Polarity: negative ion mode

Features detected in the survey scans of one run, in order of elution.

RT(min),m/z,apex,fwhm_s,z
6.00,268.800,8.1e0,7,-
6.02,256.822,2.3e1,6,-
6.02,324.743,1.8e1,8,-
6.02,214.825,1.7e1,10,-
6.02,632.546,1.5e1,5,-
6.02,174.894,1.3e1,11,-
6.02,750.482,1.0e1,8,-
6.02,241.851,7.8e0,9,-
6.04,452.661,1.4e1,9,-
6.04,410.731,1.4e1,8,-
6.04,204.881,1.1e1,5,-
6.04,123.964,8.1e0,11,-
6.05,380.698,1.2e1,7,-
6.07,148.899,2.4e1,28,-
6.07,401.791,2.3e1,14,-
6.07,388.801,1.4e1,10,-
6.07,486.658,1.2e1,10,-
6.10,320.742,1.9e1,5,-
6.10,188.882,1.7e1,19,-
6.12,222.823,2.5e1,19,-
6.12,359.717,1.9e1,7,-
6.12,597.574,1.6e1,8,-
6.12,644.607,1.5e1,9,-
6.14,216.821,2.0e1,17,-
6.14,361.703,1.9e1,10,-
6.14,257.824,1.4e1,7,-
6.16,202.883,2.3e1,8,-
6.16,591.570,1.6e1,7,-
6.17,187.882,2.0e1,7,-
6.17,614.629,1.6e1,7,-
6.17,200.884,1.2e1,13,-
6.19,246.932,2.7e1,14,-
6.19,296.782,2.1e1,8,-
6.19,100.928,1.0e1,7,-
6.21,364.710,2.8e1,7,-
6.21,657.597,1.2e1,12,-
6.22,418.779,2.5e1,11,-
6.24,447.666,1.7e1,9,-
6.24,505.608,1.4e1,7,-
6.24,233.814,1.3e1,10,-
6.26,360.722,2.4e1,8,-
6.26,184.885,2.3e1,19,-
6.26,363.712,2.3e1,9,-
6.26,214.824,1.4e1,6,-
6.27,298.783,2.4e1,7,-
6.27,556.632,1.9e1,17,-
6.27,536.679,1.6e1,8,-
6.27,187.880,1.5e1,5,-
6.27,542.707,1.4e1,16,-
6.27,237.864,1.3e1,8,-
6.29,344.851,2.2e1,18,-
6.29,316.854,1.3e1,13,-
6.31,299.784,2.3e1,8,-
6.31,446.668,1.6e1,9,-
6.31,297.785,1.5e1,7,-
6.31,370.722,1.2e1,6,-
6.33,145.895,2.5e1,9,-
6.34,309.772,2.6e1,28,-
6.34,365.720,2.6e1,9,-
6.34,104.923,8.1e0,8,-
6.36,256.820,1.8e1,17,-
6.36,416.745,1.3e1,7,-
6.36,557.626,1.2e1,9,-
6.36,688.494,1.1e1,11,-
6.38,202.889,2.8e1,28,-
6.38,401.802,1.7e1,9,-
6.38,192.883,1.3e1,19,-
6.38,204.880,1.2e1,11,-
6.39,340.846,2.5e1,8,-
6.39,243.845,1.6e1,10,-
6.39,192.888,1.2e1,10,-
6.39,319.746,1.2e1,10,-
6.41,445.668,1.8e1,14,-
6.41,532.711,1.4e1,9,-
6.41,102.958,1.1e1,7,-
6.41,356.713,1.0e1,7,-
6.43,476.677,1.4e1,10,-
6.44,299.778,2.6e1,9,-
6.44,246.927,2.3e1,11,-
6.44,163.885,2.0e1,12,-
6.44,392.805,1.5e1,9,-
6.44,539.694,1.3e1,10,-
6.44,158.932,1.2e1,8,-
6.46,370.718,1.8e1,9,-
6.46,234.869,1.5e1,11,-
6.46,404.696,1.4e1,5,-
6.46,506.593,1.4e1,8,-
6.46,208.865,8.1e0,8,-
6.48,360.711,2.3e1,12,-
6.48,358.713,1.9e1,9,-
6.48,439.674,1.7e1,10,-
6.48,380.695,1.5e1,28,-
6.48,236.865,1.4e1,5,-
6.50,102.936,2.2e1,9,-
6.50,115.919,1.6e1,19,-
6.50,174.890,1.4e1,24,-
6.50,319.751,1.2e1,8,-
6.51,366.734,1.7e1,11,-
6.53,187.882,2.3e1,18,-
6.55,200.888,1.5e1,7,-
